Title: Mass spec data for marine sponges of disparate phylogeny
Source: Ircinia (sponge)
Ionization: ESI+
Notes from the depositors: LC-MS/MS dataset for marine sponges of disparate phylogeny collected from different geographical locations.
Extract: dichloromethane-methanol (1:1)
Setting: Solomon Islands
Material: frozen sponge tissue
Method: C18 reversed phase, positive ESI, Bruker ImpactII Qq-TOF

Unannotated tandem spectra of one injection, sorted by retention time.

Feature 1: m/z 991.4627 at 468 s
341.2106=753
466.2256=999
496.2363=10000
497.2393=2898
498.2376=781
961.4565=383
991.4669=1089

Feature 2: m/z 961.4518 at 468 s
140.0370=257
315.0544=206
341.2108=4973
342.2141=1114
465.1949=688
466.2253=1616
467.2285=451
496.2363=10000
497.2399=2566
498.2381=732
961.4560=1578

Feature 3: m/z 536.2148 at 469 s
161.0923=1335
162.0182=474
341.2114=1144
342.2141=421
496.2397=904
518.2067=4861
519.2086=2089
520.2044=1143
534.1917=1923
534.2508=520
534.3116=496
536.2169=10000

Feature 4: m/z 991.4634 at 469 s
140.0369=210
325.1794=216
341.2103=710
466.2253=690
496.2361=10000
497.2390=3386
498.2372=901
961.4554=345
991.4662=1440

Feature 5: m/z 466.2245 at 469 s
95.0852=497
109.1006=338
123.1166=337
137.1320=693
177.1623=353
189.0541=1550
203.0694=750
217.0850=443
245.1170=281
259.1323=671
276.0533=1277
314.0691=551
316.0846=541
341.2103=10000
342.0994=295
342.2138=2576
343.2167=375
466.2251=6211

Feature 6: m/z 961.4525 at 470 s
141.0654=214
341.2104=10000
342.2138=2874
343.2170=347
430.2583=1243
431.2615=450
465.1946=414
466.2252=1372
467.2293=347
496.2357=8647
497.2395=2203
498.2377=663
925.4887=390
926.4908=324
961.4565=1243

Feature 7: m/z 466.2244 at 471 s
95.0848=710
109.1007=432
121.1004=356
123.1165=457
137.1315=847
177.1633=373
180.0648=383
189.0539=1876
203.0694=768
217.0858=517
259.1326=734
276.0527=1740
314.0687=712
316.0839=817
341.2102=10000
342.2139=2639
343.2170=363
466.2251=7041

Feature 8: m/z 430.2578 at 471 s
95.0851=407
109.1002=267
137.1322=500
151.0385=232
177.1633=226
189.0539=1635
190.0580=228
191.0690=202
203.0701=732
217.0859=404
240.0864=1506
245.1165=267
259.1329=545
341.2106=10000
342.2143=2443
343.2180=310

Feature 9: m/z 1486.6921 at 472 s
341.2108=213
496.2360=10000
497.2391=2732
498.2372=737
991.4650=2061
992.4684=1188
993.4700=565

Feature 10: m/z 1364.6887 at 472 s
374.2321=259
496.2357=10000
497.2391=2688
498.2381=656
869.4616=1243
870.4657=614
871.4676=228
991.4652=779
992.4704=436

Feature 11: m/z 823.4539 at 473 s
138.0543=785
140.0368=402
178.0855=1479
192.1014=312
204.1012=405
325.1796=327
328.2263=6685
329.2297=1534
496.2358=10000
497.2390=2715
498.2378=738
823.4573=222

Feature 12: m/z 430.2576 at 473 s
95.0849=385
109.1001=247
137.1320=588
151.0385=322
177.1633=298
189.0541=1957
190.0574=258
191.0690=214
191.1783=271
203.0696=627
217.0853=400
240.0860=1370
245.1168=257
259.1325=590
341.2105=10000
342.2137=2189
343.2169=327
400.2471=538

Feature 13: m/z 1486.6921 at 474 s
496.2358=10000
497.2390=2710
498.2373=750
991.4666=2124
992.4696=1191
993.4701=549

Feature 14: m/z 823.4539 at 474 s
138.0546=701
140.0370=315
176.0698=206
178.0853=1283
192.1013=233
204.1010=435
325.1789=320
328.2264=6489
329.2299=1466
496.2359=10000
497.2393=2668
498.2374=748
823.4562=254

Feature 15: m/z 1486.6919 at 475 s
496.2358=10000
497.2388=2686
498.2374=711
991.4656=2026
992.4688=1143
993.4692=511

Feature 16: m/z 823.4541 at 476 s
138.0543=878
140.0369=375
178.0855=1497
192.1008=267
204.1011=404
325.1795=267
328.2264=6626
329.2299=1465
341.2112=237
496.2357=10000
497.2389=2771
498.2368=762
823.4562=251

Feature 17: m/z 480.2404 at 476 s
95.0849=624
124.0394=315
137.1319=652
140.0368=506
189.0537=1703
190.0576=347
203.0699=840
217.0854=396
259.1323=1001
298.0706=605
313.0940=327
333.2420=585
341.2104=10000
342.2139=2612
343.2172=374
450.2271=3591
451.2303=856
480.2434=626

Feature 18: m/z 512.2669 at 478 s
95.0849=229
137.1318=334
140.0367=281
177.1628=244
189.0540=1090
203.0696=447
217.0849=311
245.1163=221
259.1316=502
341.2102=10000
342.2143=2057
343.2178=300
480.2413=454
496.2367=770
497.2391=204

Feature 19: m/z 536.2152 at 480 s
341.2113=672
363.1918=539
496.2369=751
518.2064=5181
519.2090=1952
520.2070=1151
533.3221=475
534.1915=2046
536.2158=10000

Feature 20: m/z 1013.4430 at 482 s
341.2115=575
342.2144=249
496.2371=1650
497.2405=535
498.2387=207
517.2921=690
518.2184=10000
518.3044=328
519.2220=2700
520.2211=738
521.3279=250
1013.4476=1589

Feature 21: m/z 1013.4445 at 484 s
341.2110=479
496.2358=1910
497.2395=528
498.2352=202
517.2900=632
518.2177=10000
518.3047=322
519.2205=2822
520.2188=743
521.3265=220
1013.4441=1624

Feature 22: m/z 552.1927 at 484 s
302.0331=606
496.2363=1818
522.2160=540
534.1830=5537
535.1854=1550
549.3260=803
550.3087=537
552.1929=10000

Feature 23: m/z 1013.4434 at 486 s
341.2115=481
496.2359=1721
497.2405=533
498.2372=225
517.2899=339
518.2177=10000
518.3100=323
519.2211=2656
520.2213=721
568.1680=206
1013.4465=1562

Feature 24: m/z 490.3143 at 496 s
95.0850=322
121.1006=211
137.1318=556
168.0650=356
177.1636=381
189.0536=1079
191.0691=228
203.0697=499
217.0855=312
259.1320=503
308.1116=395
341.2104=10000
342.2140=2251
343.2176=296
458.2530=1257
458.2874=386
459.2575=297
488.2645=210

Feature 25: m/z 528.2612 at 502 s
95.0847=959
137.1317=1287
140.0368=1726
163.1473=1804
191.1783=778
201.0545=690
219.0649=1377
306.0635=1300
309.1073=1595
357.2072=1650
371.2217=733
389.2314=3640
390.2360=1002
496.2357=10000
497.2405=2961
498.2534=959
499.2780=948
528.2630=2554

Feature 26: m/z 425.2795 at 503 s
233.0914=1367
425.2793=10000

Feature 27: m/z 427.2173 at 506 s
87.0260=402
99.0436=10000
100.0468=452
114.0548=330
233.0923=353
243.1622=1462
244.1664=217
245.1586=322
293.2046=393
329.1808=2125
330.1830=409
331.1775=643
341.2062=232
425.2798=2559
427.2177=8218

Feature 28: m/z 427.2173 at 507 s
87.0260=362
99.0436=10000
100.0471=433
114.0543=279
207.1843=359
233.0920=325
243.1616=1383
245.1585=538
293.2055=323
329.1807=2104
330.1838=359
331.1775=634
341.2037=260
425.2798=2197
427.2175=8926

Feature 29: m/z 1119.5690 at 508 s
163.1477=571
229.0702=1263
311.2003=591
357.2056=2042
371.2215=1071
389.2318=3230
390.2355=825
391.2472=1088
421.2584=2063
496.2362=10000
497.2395=2815
498.2380=741
528.2626=2896
529.2660=898
560.2888=3020
561.2922=948
699.3187=976
1119.5731=625

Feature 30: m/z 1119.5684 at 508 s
229.0700=1328
311.2005=514
329.2108=547
357.2053=1930
371.2212=1017
389.2318=2998
390.2352=780
391.2469=1053
421.2580=2114
496.2359=10000
497.2391=2751
498.2377=742
528.2625=2739
529.2658=731
560.2883=2981
561.2921=901
699.3189=1090
1119.5720=574

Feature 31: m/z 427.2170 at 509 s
87.0257=588
99.0435=10000
100.0470=446
233.0921=411
243.1612=1367
245.1600=403
293.2045=260
329.1807=2272
330.1840=506
331.1776=676
393.2509=254
425.2792=2534
427.2176=8901

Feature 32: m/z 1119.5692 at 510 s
229.0701=1423
311.2004=654
329.2107=556
357.2058=2054
371.2213=1041
389.2322=3164
390.2352=784
391.2469=1121
421.2582=2131
422.2619=497
496.2360=10000
497.2395=2825
498.2376=674
528.2624=2401
529.2661=674
560.2885=2617
561.2915=764
699.3197=881

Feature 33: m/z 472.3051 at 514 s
95.0847=557
109.1012=317
119.0851=294
121.1013=332
137.1311=660
177.1633=391
189.0542=1521
203.0695=728
217.0851=478
245.1156=355
259.1339=440
341.2106=10000
342.2137=2126
469.3063=539
472.3033=589

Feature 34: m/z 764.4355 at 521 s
137.1322=278
139.0385=1298
177.0541=322
177.1632=224
179.0697=2152
180.0734=245
205.0854=894
329.2106=10000
330.2140=2189
331.2172=264

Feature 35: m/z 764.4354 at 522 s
137.1321=323
139.0385=1495
177.0542=372
177.1634=290
179.0698=2428
180.0734=258
191.1795=215
205.0855=967
329.2110=10000
330.2144=2172
331.2177=273

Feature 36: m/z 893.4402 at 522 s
382.1987=4080
383.2024=1001
426.1891=475
453.2593=266
454.2628=314
458.2150=10000
459.2184=2595
460.2211=390
893.4416=1608

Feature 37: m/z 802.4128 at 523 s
137.1321=268
329.2109=380
367.1849=309
373.1987=317
382.1986=3892
383.2016=724
404.2070=314
426.1895=438
453.2595=726
454.2627=249
458.2149=10000
459.2188=2194
460.2213=426
802.4139=803

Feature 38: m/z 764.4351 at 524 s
137.1320=319
139.0384=1410
177.0541=379
177.1632=271
179.0697=2277
180.0734=264
191.1789=213
205.0853=986
329.2107=10000
330.2140=2216
331.2171=258

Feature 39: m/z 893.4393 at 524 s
382.1985=4055
383.2021=958
426.1886=505
453.2597=268
454.2630=315
458.2148=10000
459.2184=2444
460.2213=389
893.4420=1525

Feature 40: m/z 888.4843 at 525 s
137.1320=3120
138.1354=353
177.1632=531
214.0343=528
244.0448=944
268.0810=536
280.0811=1519
329.2107=651
342.2078=380
382.1989=2426
383.2021=614
404.2067=4241
405.2098=974
453.2594=10000
454.2630=2544
455.2643=430
458.2148=5972
459.2183=1554

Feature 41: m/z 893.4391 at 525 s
382.1986=4104
383.2018=928
426.1893=493
453.2596=273
454.2626=294
458.2146=10000
459.2180=2515
460.2206=404
893.4407=1606

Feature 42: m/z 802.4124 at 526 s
137.1321=243
329.2121=280
367.1849=453
382.1987=4524
383.2023=895
404.2068=255
426.1883=441
453.2593=334
458.2151=10000
459.2181=2299
460.2221=379
802.4136=912

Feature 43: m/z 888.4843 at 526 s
137.1319=3311
177.1631=529
214.0343=592
244.0452=995
268.0813=522
280.0811=1527
329.2109=706
382.1992=2498
383.2028=671
404.2067=3972
405.2103=997
426.1876=344
453.2595=10000
453.3085=405
454.2628=2563
455.2667=509
458.2150=5723
459.2185=1774

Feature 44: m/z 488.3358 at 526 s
95.0849=762
109.1004=539
234.0750=1361
262.0709=1727
294.0972=702
313.1811=726
341.2105=1003
353.2816=548
422.2331=1868
423.2366=551
454.2608=829
486.2853=9155
488.3373=10000

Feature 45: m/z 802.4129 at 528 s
329.2110=367
367.1879=345
382.1993=4189
383.2022=945
426.1878=398
453.2599=316
458.2153=10000
459.2185=2456
460.2223=299
802.4151=894

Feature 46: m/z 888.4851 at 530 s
137.1319=3015
177.1630=579
200.0555=572
214.0334=572
244.0452=809
268.0821=562
280.0812=1550
329.2116=1151
382.1989=2561
383.2028=593
392.2439=855
404.2071=4124
405.2112=939
422.2538=1311
453.2591=10000
454.2629=2534
458.2154=5957
459.2181=1421

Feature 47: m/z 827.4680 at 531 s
179.0702=204
184.0597=1865
200.0550=2123
201.0576=216
250.1066=803
329.2103=963
358.2009=368
374.2324=1815
375.2354=368
390.2273=367
392.2429=10000
393.2467=2062
394.2490=373
422.2532=823
458.2150=216
496.2363=1960
497.2388=836
498.2386=233

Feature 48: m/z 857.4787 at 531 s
182.0443=601
184.0599=261
200.0544=2859
212.0550=495
230.0654=558
248.0909=617
266.1020=698
329.2103=319
372.2164=310
390.2274=2581
391.2308=528
392.2429=701
422.2537=10000
423.2563=2568
424.2594=417
458.2144=301
459.2193=285
461.2138=252

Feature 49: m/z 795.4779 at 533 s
177.1640=428
182.0440=906
184.0605=904
200.0550=3264
212.0546=729
230.0662=649
248.0919=839
266.1021=586
329.2114=1583
342.2054=1238
374.2321=4858
375.2365=834
390.2271=2407
391.2313=631
392.2428=622
422.2534=10000
423.2578=2175
453.2596=490

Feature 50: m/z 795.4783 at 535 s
179.0692=563
182.0447=916
184.0602=690
200.0548=2891
212.0545=559
230.0662=504
248.0920=789
266.1024=745
329.2106=2590
330.2140=518
342.2062=1152
374.2324=4546
375.2350=1406
390.2271=2693
391.2297=552
392.2427=1422
422.2536=10000
423.2569=2272

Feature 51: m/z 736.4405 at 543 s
137.1322=274
139.0384=1299
177.0551=270
177.1627=271
179.0698=2249
184.0599=476
200.0547=452
205.0855=817
250.1061=298
329.2107=10000
330.2146=2200
343.1869=385
373.1996=296
374.2322=451
392.2429=2161
393.2456=552
414.2254=565
415.1729=329

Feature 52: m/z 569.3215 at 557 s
184.0717=482
426.2637=10000
427.2679=2847
569.3223=7207

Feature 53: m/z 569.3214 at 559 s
184.0725=1082
426.2643=10000
427.2677=2866
569.3221=7407

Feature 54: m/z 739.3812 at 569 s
172.9841=3308
173.9865=293
179.0710=251
190.9948=432
239.0298=300
329.2111=1059
330.2131=265
363.1564=3877
364.1607=861
367.1876=1421
368.1923=252
381.1677=320
392.2412=422
395.1826=10000
396.1862=2258
397.1908=312
413.1909=206
739.3820=1302

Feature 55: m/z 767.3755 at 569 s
172.9839=3547
173.9869=320
179.0695=226
190.9946=422
239.0310=289
329.2102=818
330.2133=215
363.1562=4175
364.1595=983
373.1996=214
381.1670=388
392.2425=505
395.1826=10000
396.1862=2255
397.1890=365
767.3767=1952

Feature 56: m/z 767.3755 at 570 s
172.9840=3352
190.9946=359
239.0313=204
329.2110=543
345.2057=227
363.1560=4268
364.1595=881
373.2001=200
381.1681=425
392.2433=401
395.1824=10000
396.1866=2316
397.1901=382
767.3771=1882

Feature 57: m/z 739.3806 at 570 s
172.9839=3186
173.9875=266
190.9947=352
239.0305=265
329.2108=584
363.1562=3530
364.1590=897
367.1880=1227
381.1688=301
395.1824=10000
396.1859=2310
397.1908=334
739.3812=1289

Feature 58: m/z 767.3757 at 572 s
172.9839=3335
179.0703=279
190.9942=340
329.2113=673
345.2061=1733
346.2108=424
363.1563=4324
364.1597=895
367.1878=693
381.1674=511
392.2414=289
395.1825=10000
396.1865=2551
397.1903=359
405.2271=477
423.2369=557
426.2253=489
767.3771=1824

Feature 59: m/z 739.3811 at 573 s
172.9839=2759
173.9875=255
190.9952=313
329.2104=576
330.2133=240
333.2065=322
345.2056=219
363.1564=3411
364.1599=784
367.1882=1249
368.1917=202
381.1671=418
395.1829=10000
396.1861=2212
397.1903=314
404.2430=323
405.2278=303
739.3826=1176

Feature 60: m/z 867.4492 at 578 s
171.0257=299
395.1827=201
405.2272=331
413.1933=668
415.2085=555
427.2086=1172
428.2125=297
441.2247=1024
442.2279=417
445.2191=10000
446.2229=2462
447.2260=354
459.1986=1670
460.2019=671
491.2247=1694
492.2280=649
651.2929=258
867.4492=215
